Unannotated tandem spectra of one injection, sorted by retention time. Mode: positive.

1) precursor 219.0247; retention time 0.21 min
Tall [over 50%]: 219.0284
Medium [15 to 50%]: 129.0010 / 159.0099 / 199.0354
Short [up to 15%]: 90.9715 / 104.9714 / 105.0275 / 147.9916 / 177.0509 / 208.0434

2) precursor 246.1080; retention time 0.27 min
Tall [over 50%]: 246.1068
Short [up to 15%]: 114.0511 / 115.0336 / 157.0696 / 174.0917 / 186.0851 / 193.0630 / 198.0844 / 209.1142 / 228.1069

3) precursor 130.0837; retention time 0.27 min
Tall [over 50%]: 130.0831
Medium [15 to 50%]: 84.0751
Short [up to 15%]: 84.0376 / 102.9668 / 108.0865

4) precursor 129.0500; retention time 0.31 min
Tall [over 50%]: 129.0500
Medium [15 to 50%]: 83.0652 / 84.0749 / 86.0927 / 113.0130
Short [up to 15%]: 84.9565 / 86.9481 / 106.0704 / 106.0914

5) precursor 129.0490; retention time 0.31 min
Tall [over 50%]: 129.0506
Short [up to 15%]: 83.0492 / 84.0755 / 85.0704 / 89.9343 / 101.0730 / 105.0635 / 107.0798 / 110.9578 / 118.9353

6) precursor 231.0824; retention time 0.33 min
Tall [over 50%]: 231.0805
Short [up to 15%]: 116.0656 / 142.0172 / 149.0447 / 178.9982 / 185.0854 / 189.0226 / 207.0475 / 209.0588 / 214.0132

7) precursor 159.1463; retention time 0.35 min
Tall [over 50%]: 159.1452
Medium [15 to 50%]: 106.9890 / 142.1165
Short [up to 15%]: 86.0943 / 93.0042 / 98.9791 / 103.0883 / 128.9536 / 154.0353 / 156.0149

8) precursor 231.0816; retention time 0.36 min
Tall [over 50%]: 231.0825
Short [up to 15%]: 97.0561 / 112.9950 / 129.0626 / 134.0416 / 154.0818 / 171.0224 / 188.9195 / 190.9556 / 215.1379

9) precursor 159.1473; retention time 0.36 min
Tall [over 50%]: 159.1466
Medium [15 to 50%]: 142.1184
Short [up to 15%]: 78.9884 / 86.0927 / 112.9546 / 117.9581 / 125.0091 / 135.9410 / 138.0033 / 147.9663

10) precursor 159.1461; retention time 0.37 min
Tall [over 50%]: 159.1483
Short [up to 15%]: 86.0930 / 99.9415 / 113.0196 / 116.9701 / 124.9990 / 139.0055 / 141.0850 / 142.1204 / 146.9521

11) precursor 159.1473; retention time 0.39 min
Tall [over 50%]: 159.1460
Medium [15 to 50%]: 142.1160
Short [up to 15%]: 86.0542 / 86.0907 / 114.0943 / 116.9695 / 124.9970 / 141.9521 / 146.9566 / 155.9998

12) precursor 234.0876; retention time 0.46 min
Tall [over 50%]: 140.0402 / 189.0639 / 217.0491
Medium [15 to 50%]: 97.0366 / 100.0430 / 168.9548 / 189.0395 / 190.0585 / 193.9259 / 215.0204

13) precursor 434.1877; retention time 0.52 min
Tall [over 50%]: 434.1830
Short [up to 15%]: 254.0821 / 259.0374 / 289.1026 / 289.1618 / 343.9951 / 357.1555 / 365.1816 / 382.3957 / 396.2752

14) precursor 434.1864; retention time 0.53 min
Tall [over 50%]: 434.1910
Medium [15 to 50%]: 246.0167
Short [up to 15%]: 118.0862 / 216.1226 / 270.1188 / 305.0189 / 323.1579 / 372.1446 / 374.1727 / 392.1778

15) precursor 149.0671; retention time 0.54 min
Tall [over 50%]: 105.0273
Medium [15 to 50%]: 106.9919 / 112.9497 / 131.9896 / 145.0073

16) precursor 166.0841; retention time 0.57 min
Tall [over 50%]: 120.0781
Medium [15 to 50%]: 84.9539 / 166.0845
Short [up to 15%]: 105.0295 / 125.9839

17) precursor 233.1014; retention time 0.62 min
Tall [over 50%]: 105.0278 / 160.9855 / 168.0227 / 171.0605 / 205.9922 / 210.9420 / 214.1293
Medium [15 to 50%]: 164.0781 / 177.0052 / 197.0787

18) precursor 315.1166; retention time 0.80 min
Tall [over 50%]: 149.0575
Short [up to 15%]: 105.0254 / 150.0586 / 150.9861 / 183.1161 / 252.8769 / 272.1009 / 280.1190 / 282.0721 / 302.8904

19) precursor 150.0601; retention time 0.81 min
Tall [over 50%]: 105.0304 / 150.0603
Medium [15 to 50%]: 110.0070 / 122.0148 / 131.9990

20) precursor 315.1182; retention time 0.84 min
Tall [over 50%]: 149.0563
Medium [15 to 50%]: 150.0609
Short [up to 15%]: 105.0272 / 151.1863 / 167.0726 / 171.0721 / 227.2024 / 236.8637 / 237.0650 / 302.0417

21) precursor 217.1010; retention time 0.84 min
Tall [over 50%]: 217.1043
Short [up to 15%]: 105.0339 / 160.9673 / 172.0569 / 175.0237 / 178.9971 / 183.0129 / 195.0462 / 203.9819 / 215.0237

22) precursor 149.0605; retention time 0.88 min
Tall [over 50%]: 149.0571
Medium [15 to 50%]: 105.0268
Short [up to 15%]: 84.9572 / 106.0336 / 116.9674 / 131.0496

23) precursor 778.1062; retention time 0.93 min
Tall [over 50%]: 157.0807
Medium [15 to 50%]: 436.4837 / 644.0215
Short [up to 15%]: 157.0474 / 158.0824 / 209.0546 / 381.3863 / 494.8798 / 701.4339 / 753.0277

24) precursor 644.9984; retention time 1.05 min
Tall [over 50%]: 645.0072
Medium [15 to 50%]: 400.8509 / 464.4000 / 469.0471 / 493.9699 / 505.3654 / 537.5186 / 537.8281 / 561.4398 / 608.6844

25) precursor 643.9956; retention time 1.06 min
Tall [over 50%]: 119.9710 / 362.3515 / 602.0265 / 641.0055
Medium [15 to 50%]: 183.1048 / 498.8546 / 506.5854 / 519.9734 / 557.5120 / 641.4962

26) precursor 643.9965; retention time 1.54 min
Tall [over 50%]: 184.8074 / 565.2817
Medium [15 to 50%]: 298.9679 / 315.1100 / 389.0981 / 478.3023 / 485.0760 / 485.3499 / 600.9785 / 642.0018

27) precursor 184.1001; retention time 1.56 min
Tall [over 50%]: 141.9538 / 159.9660 / 184.0970
Medium [15 to 50%]: 91.0505 / 100.9381 / 113.9449 / 148.9763 / 160.9733 / 161.9693 / 165.0834

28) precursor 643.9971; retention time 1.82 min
Tall [over 50%]: 335.0508 / 337.1029 / 400.9242 / 411.1614 / 471.8614 / 502.0104 / 517.2495 / 538.0309 / 564.9609 / 568.9066

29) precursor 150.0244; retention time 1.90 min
Tall [over 50%]: 80.9886 / 105.0299 / 115.9145 / 122.0178
Medium [15 to 50%]: 106.0264 / 121.0248

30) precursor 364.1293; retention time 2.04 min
Tall [over 50%]: 215.0796 / 218.0781 / 303.0276 / 336.1309
Medium [15 to 50%]: 230.0847 / 241.0959 / 245.0721 / 278.1395 / 292.9934 / 318.1447

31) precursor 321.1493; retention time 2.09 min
Tall [over 50%]: 321.1525
Medium [15 to 50%]: 303.1420
Short [up to 15%]: 86.0908 / 167.0611 / 172.1326 / 246.0030 / 277.0399 / 277.0930 / 278.1682 / 303.1819

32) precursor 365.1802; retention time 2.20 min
Tall [over 50%]: 365.1772
Medium [15 to 50%]: 214.0519 / 321.1256 / 347.1543 / 360.2331
Short [up to 15%]: 116.0649 / 182.0681 / 289.1123 / 350.1574 / 355.4223

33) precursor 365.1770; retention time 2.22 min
Tall [over 50%]: 347.1674 / 365.1756
Medium [15 to 50%]: 363.1827
Short [up to 15%]: 130.0838 / 207.1089 / 255.1138 / 265.9757 / 302.1172 / 343.9629 / 344.8723

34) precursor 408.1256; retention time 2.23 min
Tall [over 50%]: 297.0523
Medium [15 to 50%]: 253.0665 / 347.1022
Short [up to 15%]: 184.0390 / 207.0854 / 213.0674 / 279.0330 / 280.0396 / 319.1061 / 330.0358

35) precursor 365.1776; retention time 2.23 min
Tall [over 50%]: 347.1657 / 365.1794
Medium [15 to 50%]: 88.0482 / 102.0504 / 174.0581 / 235.1032 / 318.9679 / 324.1608 / 336.1048 / 363.1937

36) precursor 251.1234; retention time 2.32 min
Tall [over 50%]: 251.1273
Short [up to 15%]: 116.9826 / 147.0540 / 173.0784 / 189.1049 / 204.0796 / 205.8842 / 213.0603 / 220.0503 / 232.0915

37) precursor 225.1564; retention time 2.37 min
Tall [over 50%]: 225.1589
Short [up to 15%]: 123.0755 / 144.0328 / 154.9404 / 185.0569 / 194.0840 / 197.1032 / 207.0658 / 207.1363 / 219.9954

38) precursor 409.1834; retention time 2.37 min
Tall [over 50%]: 409.1829
Medium [15 to 50%]: 407.1874
Short [up to 15%]: 86.0906 / 154.9337 / 235.0278 / 250.0770 / 256.0031 / 298.0561 / 339.0936 / 399.0303

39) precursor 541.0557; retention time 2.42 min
Tall [over 50%]: 271.0315
Medium [15 to 50%]: 156.0082 / 272.0343
Short [up to 15%]: 116.0287 / 157.0092 / 181.0403 / 185.0585 / 273.0273 / 283.1511 / 539.3085

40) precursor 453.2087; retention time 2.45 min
Tall [over 50%]: 451.2140
Medium [15 to 50%]: 393.2157 / 453.2118
Short [up to 15%]: 129.0990 / 161.1044 / 259.1037 / 387.1025 / 416.0412 / 435.2776 / 451.6962

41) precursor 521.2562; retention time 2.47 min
Tall [over 50%]: 521.2567
Short [up to 15%]: 97.0232 / 210.1112 / 237.0471 / 281.9874 / 337.1053 / 414.0999 / 467.1071 / 512.7153 / 519.2001

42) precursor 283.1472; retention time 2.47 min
Tall [over 50%]: 138.0598 / 208.1165 / 252.0828 / 260.0882 / 263.0511 / 265.1400 / 266.1443 / 281.1374
Medium [15 to 50%]: 128.0387 / 268.1841

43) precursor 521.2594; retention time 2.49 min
Tall [over 50%]: 521.2588
Short [up to 15%]: 191.1082 / 351.0857 / 402.4175 / 404.0382 / 417.6985 / 423.5031 / 436.5166 / 456.9364 / 492.7131

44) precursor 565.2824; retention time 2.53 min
Tall [over 50%]: 565.2818
Medium [15 to 50%]: 337.1032
Short [up to 15%]: 249.0715 / 254.1649 / 338.1072 / 390.1063 / 408.1908 / 527.1624 / 563.1265 / 563.2239

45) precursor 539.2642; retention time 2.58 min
Tall [over 50%]: 539.2657
Medium [15 to 50%]: 537.2667
Short [up to 15%]: 199.1210 / 223.0971 / 267.0944 / 337.1057 / 338.1190 / 356.0941 / 487.4244 / 537.2277

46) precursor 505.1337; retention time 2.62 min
Tall [over 50%]: 505.1302
Short [up to 15%]: 110.0190 / 165.1075 / 248.8870 / 267.1096 / 267.1553 / 337.0961 / 353.1675 / 391.1457 / 464.9232

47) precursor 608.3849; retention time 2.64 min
Tall [over 50%]: 133.0819 / 591.3574 / 608.3899
Medium [15 to 50%]: 89.0553 / 113.0261 / 175.0939 / 221.1320 / 337.1014 / 448.3630 / 592.3566

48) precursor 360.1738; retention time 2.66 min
Tall [over 50%]: 360.1743
Medium [15 to 50%]: 163.0728
Short [up to 15%]: 122.0542 / 137.0595 / 174.1571 / 189.1154 / 240.1262 / 266.1521 / 267.0958 / 273.0378

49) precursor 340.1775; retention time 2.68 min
Tall [over 50%]: 340.1782
Medium [15 to 50%]: 338.1075
Short [up to 15%]: 105.0300 / 131.0652 / 139.0820 / 177.0952 / 221.0047 / 254.1035 / 305.1959 / 323.0515

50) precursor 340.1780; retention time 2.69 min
Tall [over 50%]: 340.1777
Medium [15 to 50%]: 338.1076
Short [up to 15%]: 123.0306 / 183.0658 / 198.0969 / 224.1225 / 234.9713 / 236.1053 / 240.0850 / 279.0897

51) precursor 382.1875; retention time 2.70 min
Tall [over 50%]: 382.1891
Short [up to 15%]: 83.0786 / 205.0507 / 227.0567 / 266.1033 / 296.1198 / 325.0771 / 336.1034 / 369.8238 / 380.1606

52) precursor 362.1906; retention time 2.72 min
Tall [over 50%]: 362.1917
Short [up to 15%]: 133.0816 / 153.0827 / 188.0986 / 307.0060 / 318.2627 / 319.1091 / 325.2238 / 359.6858 / 360.1778

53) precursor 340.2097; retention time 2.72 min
Tall [over 50%]: 338.1114
Medium [15 to 50%]: 89.0563 / 133.0806 / 163.0674
Short [up to 15%]: 146.0914 / 165.0783 / 177.1108 / 192.0209 / 319.1048 / 338.1577

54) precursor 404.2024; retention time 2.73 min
Tall [over 50%]: 404.2012
Short [up to 15%]: 102.0889 / 163.0733 / 208.0914 / 233.1023 / 284.0627 / 343.1689 / 349.0934 / 370.1843 / 401.6963

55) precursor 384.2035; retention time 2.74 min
Tall [over 50%]: 384.2038
Short [up to 15%]: 89.0541 / 133.0840 / 144.0728 / 177.1069 / 266.0844 / 300.1232 / 349.1314 / 381.7018 / 382.1898

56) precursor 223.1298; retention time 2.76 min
Tall [over 50%]: 223.1285
Short [up to 15%]: 95.0710 / 129.1110 / 141.9571 / 143.1043 / 148.1121 / 170.0148 / 189.1223 / 192.0974 / 221.0639

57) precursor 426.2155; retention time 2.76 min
Tall [over 50%]: 426.2145
Short [up to 15%]: 106.0631 / 155.0734 / 178.9880 / 180.1002 / 231.0298 / 303.1748 / 358.6527 / 423.7045 / 424.2101

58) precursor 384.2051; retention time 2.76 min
Tall [over 50%]: 384.2061
Short [up to 15%]: 80.0473 / 81.0648 / 89.0610 / 154.0484 / 270.1432 / 310.0652 / 314.8784 / 336.0387 / 367.0781

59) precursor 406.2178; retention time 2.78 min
Tall [over 50%]: 406.2180
Short [up to 15%]: 133.0824 / 153.0851 / 166.0881 / 188.0938 / 232.1227 / 389.2478 / 403.7428 / 404.2071 / 404.6955

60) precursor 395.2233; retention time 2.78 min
Tall [over 50%]: 89.0570 / 144.0814 / 166.0889
Medium [15 to 50%]: 133.0816 / 177.1095 / 211.1021 / 263.0869 / 271.1179 / 393.1214 / 393.1976

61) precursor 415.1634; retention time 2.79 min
Tall [over 50%]: 263.0808 / 415.1639
Medium [15 to 50%]: 227.0552 / 245.0659
Short [up to 15%]: 183.1318 / 194.0847 / 209.0531 / 223.0266 / 254.1148 / 397.1577

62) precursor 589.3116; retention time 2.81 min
Tall [over 50%]: 589.3117
Medium [15 to 50%]: 586.8046
Short [up to 15%]: 133.0830 / 177.1107 / 337.1119 / 347.1172 / 578.3236 / 578.8207 / 586.3038 / 587.3107

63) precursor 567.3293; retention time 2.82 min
Tall [over 50%]: 133.0834
Medium [15 to 50%]: 195.1212 / 284.1800 / 337.1052 / 362.1396 / 375.1982 / 453.6940 / 564.2872 / 565.1945 / 565.3165

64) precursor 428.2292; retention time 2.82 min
Tall [over 50%]: 428.2285
Medium [15 to 50%]: 89.0533 / 155.0966 / 177.1120
Short [up to 15%]: 80.0510 / 102.0615 / 124.0736 / 133.0863 / 369.0971 / 425.7346

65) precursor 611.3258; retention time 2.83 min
Tall [over 50%]: 611.3254
Medium [15 to 50%]: 608.3130
Short [up to 15%]: 87.0408 / 89.0551 / 133.0787 / 177.1097 / 600.3324 / 600.8391 / 608.8188 / 609.3247

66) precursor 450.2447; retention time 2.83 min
Tall [over 50%]: 450.2429
Short [up to 15%]: 249.0578 / 309.1277 / 439.2529 / 439.7571 / 447.2477 / 447.7255 / 447.7524 / 448.2346 / 448.7295

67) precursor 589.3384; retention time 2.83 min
Tall [over 50%]: 89.0552 / 133.0829
Medium [15 to 50%]: 177.1077 / 199.0946 / 211.1342 / 239.1482 / 288.1573 / 457.9575 / 586.2960 / 586.8030

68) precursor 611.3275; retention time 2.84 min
Tall [over 50%]: 611.3239
Medium [15 to 50%]: 608.3148
Short [up to 15%]: 89.0551 / 133.0822 / 177.1086 / 239.1481 / 600.3325 / 600.8200 / 608.8273 / 609.3293

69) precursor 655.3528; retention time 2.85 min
Tall [over 50%]: 655.3502
Medium [15 to 50%]: 337.1029 / 338.1089 / 652.3481
Short [up to 15%]: 89.0566 / 133.0825 / 135.0912 / 308.1562 / 652.8464 / 653.3690

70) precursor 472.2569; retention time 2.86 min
Tall [over 50%]: 472.2563
Short [up to 15%]: 187.0859 / 250.1103 / 347.1652 / 347.1998 / 348.1741 / 442.8720 / 469.2505 / 470.2792 / 470.7469

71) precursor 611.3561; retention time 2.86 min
Tall [over 50%]: 133.0820 / 177.1111
Medium [15 to 50%]: 89.0535 / 195.1154 / 239.1494 / 249.0711 / 328.1993 / 445.2205 / 608.8206 / 609.3302

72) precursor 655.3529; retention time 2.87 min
Tall [over 50%]: 655.3528
Short [up to 15%]: 89.0556 / 133.0838 / 331.2030 / 337.1045 / 338.1097 / 644.3643 / 652.3437 / 652.8430 / 653.3412

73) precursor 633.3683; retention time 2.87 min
Tall [over 50%]: 89.0563 / 133.0826 / 177.1055 / 630.3304
Medium [15 to 50%]: 155.0661 / 195.1203 / 221.1324 / 239.1306 / 514.7922 / 630.8405

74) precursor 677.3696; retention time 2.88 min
Tall [over 50%]: 677.3646
Medium [15 to 50%]: 674.3533 / 674.8565
Short [up to 15%]: 89.0533 / 133.0815 / 337.1046 / 365.1388 / 666.3766 / 666.8766 / 675.3668

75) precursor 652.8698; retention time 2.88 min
Tall [over 50%]: 337.1049
Medium [15 to 50%]: 89.0547
Short [up to 15%]: 133.0803 / 177.1106 / 303.1704 / 305.1583 / 331.2003 / 338.1083 / 644.3635 / 644.8608

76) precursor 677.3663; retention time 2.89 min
Tall [over 50%]: 677.3636
Medium [15 to 50%]: 674.3555
Short [up to 15%]: 89.0545 / 133.0830 / 365.1365 / 666.3720 / 666.8782 / 674.8586 / 675.3693 / 675.8554

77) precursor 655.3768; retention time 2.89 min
Tall [over 50%]: 89.0547 / 133.0827 / 337.0998 / 652.3421
Medium [15 to 50%]: 177.1145 / 338.1006 / 371.2235 / 652.8448 / 653.3528 / 653.8523

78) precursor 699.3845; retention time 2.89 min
Tall [over 50%]: 699.3767
Medium [15 to 50%]: 696.3708
Short [up to 15%]: 89.0569 / 133.0812 / 175.0938 / 177.1109 / 688.3969 / 688.8973 / 696.8779 / 697.3675

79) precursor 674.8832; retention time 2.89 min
Tall [over 50%]: 133.0847
Medium [15 to 50%]: 87.0411 / 89.0540 / 177.1092 / 365.1328 / 403.2373 / 666.3807 / 666.8732 / 667.3666
Short [up to 15%]: 337.1028

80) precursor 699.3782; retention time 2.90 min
Tall [over 50%]: 699.3771
Medium [15 to 50%]: 696.3669 / 696.8710
Short [up to 15%]: 89.0530 / 133.0817 / 177.1104 / 688.3814 / 688.8913 / 697.3828 / 697.8555

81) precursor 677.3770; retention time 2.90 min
Tall [over 50%]: 89.0562 / 133.0805 / 674.3593 / 674.8583
Medium [15 to 50%]: 134.0869 / 177.1119 / 327.1964 / 337.1085 / 365.1359 / 675.3544

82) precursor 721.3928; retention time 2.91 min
Tall [over 50%]: 721.3925
Medium [15 to 50%]: 718.3801 / 718.8844
Short [up to 15%]: 89.0554 / 131.0661 / 133.0835 / 177.1089 / 448.4681 / 710.3875 / 719.3841

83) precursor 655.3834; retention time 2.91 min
Tall [over 50%]: 133.0820 / 337.1024
Medium [15 to 50%]: 89.0548 / 137.0544 / 177.1103 / 180.0972 / 327.2020 / 338.1037 / 447.1686 / 652.3510

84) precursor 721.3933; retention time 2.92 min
Tall [over 50%]: 721.3906
Short [up to 15%]: 89.0510 / 133.0827 / 239.1505 / 481.2616 / 710.4019 / 710.9070 / 718.3837 / 718.8869 / 719.3894

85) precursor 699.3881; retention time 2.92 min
Tall [over 50%]: 699.3793
Medium [15 to 50%]: 89.0548 / 133.0817 / 177.1095 / 696.3658 / 696.8715
Short [up to 15%]: 375.1975 / 493.1675 / 688.8894 / 697.3784

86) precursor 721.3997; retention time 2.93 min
Tall [over 50%]: 721.3903
Medium [15 to 50%]: 133.0820
Short [up to 15%]: 89.0550 / 177.1106 / 371.2271 / 718.3854 / 718.8832 / 719.3795 / 719.4114 / 719.8889

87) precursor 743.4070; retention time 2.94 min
Tall [over 50%]: 743.4031
Medium [15 to 50%]: 740.3958
Short [up to 15%]: 89.0549 / 133.0813 / 177.1075 / 732.4060 / 732.9182 / 740.9012 / 741.4033 / 741.8832

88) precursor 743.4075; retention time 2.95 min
Tall [over 50%]: 743.4037
Medium [15 to 50%]: 740.3951
Short [up to 15%]: 89.0544 / 133.0799 / 177.1068 / 243.1217 / 732.4183 / 732.9100 / 740.8976 / 741.4000

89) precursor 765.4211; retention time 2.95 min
Tall [over 50%]: 765.4188
Medium [15 to 50%]: 762.4111 / 762.9296
Short [up to 15%]: 133.0824 / 177.1099 / 437.2352 / 754.4305 / 754.9208 / 763.4196 / 763.9110

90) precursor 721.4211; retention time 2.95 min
Tall [over 50%]: 133.0816 / 287.1477 / 375.2009 / 718.3877 / 718.8885
Medium [15 to 50%]: 89.0551 / 131.0815 / 177.1205 / 393.2169 / 518.3035

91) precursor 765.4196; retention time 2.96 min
Tall [over 50%]: 765.4194
Medium [15 to 50%]: 133.0826 / 762.9258 / 763.4255
Short [up to 15%]: 89.0531 / 177.1094 / 743.9354 / 755.4266 / 762.3946 / 763.3370

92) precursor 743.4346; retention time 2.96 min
Tall [over 50%]: 133.0827
Medium [15 to 50%]: 89.0561 / 309.1855 / 375.2093 / 507.2878 / 740.3738 / 740.4200 / 740.8903 / 741.3983 / 741.4423

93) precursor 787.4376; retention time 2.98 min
Tall [over 50%]: 787.4310
Medium [15 to 50%]: 784.9284
Short [up to 15%]: 89.0534 / 133.0827 / 177.1095 / 375.2123 / 525.2844 / 776.9514 / 784.4111 / 785.4514

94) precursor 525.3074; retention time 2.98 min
Tall [over 50%]: 89.0553 / 133.0817 / 177.1079
Medium [15 to 50%]: 87.0394 / 155.0974 / 195.1215 / 239.1476 / 287.1483 / 331.1755
Short [up to 15%]: 283.1695

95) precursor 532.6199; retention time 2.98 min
Tall [over 50%]: 530.6100 / 532.6140
Medium [15 to 50%]: 89.0555 / 133.0814 / 530.9432
Short [up to 15%]: 221.1450 / 393.2052 / 429.2228 / 437.2433 / 525.2971

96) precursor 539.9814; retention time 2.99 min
Tall [over 50%]: 89.0556 / 133.0826
Medium [15 to 50%]: 87.0387 / 177.1097
Short [up to 15%]: 157.0819 / 195.1154 / 327.2033 / 371.2219 / 482.2603 / 525.2823

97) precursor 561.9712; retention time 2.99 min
Tall [over 50%]: 559.9593 / 560.2944 / 561.9664
Medium [15 to 50%]: 89.0560 / 133.0821
Short [up to 15%]: 221.1358 / 337.0994 / 393.2084 / 481.2673 / 525.2790

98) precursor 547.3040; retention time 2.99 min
Tall [over 50%]: 337.1026 / 545.2854
Medium [15 to 50%]: 89.0535 / 133.0831 / 338.1067 / 525.2861 / 545.6262
Short [up to 15%]: 177.1082 / 233.0752 / 539.9614

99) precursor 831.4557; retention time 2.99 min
Tall [over 50%]: 831.4576
Medium [15 to 50%]: 829.4784
Short [up to 15%]: 95.0447 / 133.0825 / 575.6526 / 801.5228 / 820.4653 / 828.4473 / 828.9578 / 829.9516

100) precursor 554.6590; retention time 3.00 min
Tall [over 50%]: 89.0562 / 133.0827
Medium [15 to 50%]: 177.1101 / 221.1323 / 393.2120 / 525.2897
Short [up to 15%]: 87.0398 / 199.0941 / 239.1506 / 327.1981

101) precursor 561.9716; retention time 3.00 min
Tall [over 50%]: 559.9592 / 561.9677
Medium [15 to 50%]: 89.0533 / 177.1086 / 349.1870 / 393.2105 / 560.2944
Short [up to 15%]: 337.1060 / 437.2330 / 525.2850

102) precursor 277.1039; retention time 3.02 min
Tall [over 50%]: 277.1047
Short [up to 15%]: 105.0297 / 110.0672 / 154.9409 / 170.9890 / 204.1351 / 208.0268 / 217.0390 / 241.1269 / 248.0565

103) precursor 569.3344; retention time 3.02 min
Tall [over 50%]: 89.0549 / 133.0819
Medium [15 to 50%]: 87.0402 / 177.1098
Short [up to 15%]: 287.1438 / 331.1748 / 337.1094 / 375.2051 / 503.3105 / 525.2885

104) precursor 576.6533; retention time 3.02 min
Tall [over 50%]: 133.0818 / 337.1045 / 365.1317 / 574.6393 / 574.9763
Medium [15 to 50%]: 89.0553 / 166.0872 / 177.1123 / 287.1472 / 437.2374

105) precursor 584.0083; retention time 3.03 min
Tall [over 50%]: 89.0552 / 133.0813
Medium [15 to 50%]: 175.0975 / 177.1079 / 221.1333 / 261.1138 / 283.1724 / 377.2201 / 525.3020 / 581.3676

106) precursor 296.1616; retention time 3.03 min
Tall [over 50%]: 83.0832 / 124.0720 / 125.0777 / 225.1458
Medium [15 to 50%]: 110.0559 / 126.0884 / 160.9776 / 164.0650 / 227.1230 / 285.1620

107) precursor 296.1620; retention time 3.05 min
Tall [over 50%]: 124.0715 / 125.0798 / 296.1615
Medium [15 to 50%]: 126.0837
Short [up to 15%]: 225.1373 / 239.1489 / 283.1434 / 284.1481 / 285.1569 / 294.1419

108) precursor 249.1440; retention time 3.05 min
Tall [over 50%]: 249.1452
Short [up to 15%]: 129.0414 / 160.9881 / 179.0134 / 196.0667 / 203.0801 / 223.2179 / 227.1133 / 231.1308 / 246.0723

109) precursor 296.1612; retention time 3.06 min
Tall [over 50%]: 124.0722 / 125.0783 / 296.1632
Medium [15 to 50%]: 126.0887 / 285.1541
Short [up to 15%]: 96.0769 / 164.0638 / 225.1324 / 283.1464 / 286.1641

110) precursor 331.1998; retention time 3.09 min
Tall [over 50%]: 149.0567 / 207.1189 / 208.1301
Medium [15 to 50%]: 105.0286 / 192.0986 / 209.1342 / 331.2025
Short [up to 15%]: 150.0631 / 230.1664 / 256.0624

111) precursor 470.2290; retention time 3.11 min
Tall [over 50%]: 345.1432 / 470.2267
Short [up to 15%]: 179.1612 / 180.1007 / 240.1624 / 261.1063 / 294.2376 / 303.1726 / 378.0934 / 448.0622

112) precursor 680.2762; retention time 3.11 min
Tall [over 50%]: 331.1985
Medium [15 to 50%]: 206.1178 / 208.1292 / 337.1051 / 365.1412
Short [up to 15%]: 207.1283 / 322.1039 / 332.2036 / 366.1349 / 511.1984

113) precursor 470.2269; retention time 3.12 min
Tall [over 50%]: 345.1417
Medium [15 to 50%]: 470.2207
Short [up to 15%]: 151.0697 / 180.0997 / 325.0374 / 327.1456 / 346.1426 / 347.1636 / 465.2468 / 468.2548

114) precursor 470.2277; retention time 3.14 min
Tall [over 50%]: 345.1441
Medium [15 to 50%]: 180.0987 / 470.2249
Short [up to 15%]: 181.1242 / 231.1048 / 233.0677 / 252.0622 / 258.1039 / 346.1413 / 467.2713

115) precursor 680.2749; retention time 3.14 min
Tall [over 50%]: 331.2001
Medium [15 to 50%]: 206.1141 / 278.1192 / 322.1098 / 332.2017 / 365.1368 / 680.2752
Short [up to 15%]: 337.1030 / 447.1977 / 555.1960

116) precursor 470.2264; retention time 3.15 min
Tall [over 50%]: 345.1440
Medium [15 to 50%]: 303.1585 / 346.1447
Short [up to 15%]: 138.0800 / 226.1077 / 337.1075 / 448.5275 / 457.7576 / 467.2141 / 468.2223

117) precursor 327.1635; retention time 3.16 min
Tall [over 50%]: 84.9541 / 139.0705 / 202.0865 / 239.0755 / 303.0368
Medium [15 to 50%]: 121.0982 / 156.0974 / 158.1555 / 271.0827 / 293.2114

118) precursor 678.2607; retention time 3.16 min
Tall [over 50%]: 365.1405
Medium [15 to 50%]: 206.1169 / 278.1271 / 291.1651 / 322.1115 / 331.1984 / 332.2066 / 337.1068
Short [up to 15%]: 208.1351 / 447.1923

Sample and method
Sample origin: Homo sapiens
Instrument: maXis
This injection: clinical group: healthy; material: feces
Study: DrugMetabolism
Keywords: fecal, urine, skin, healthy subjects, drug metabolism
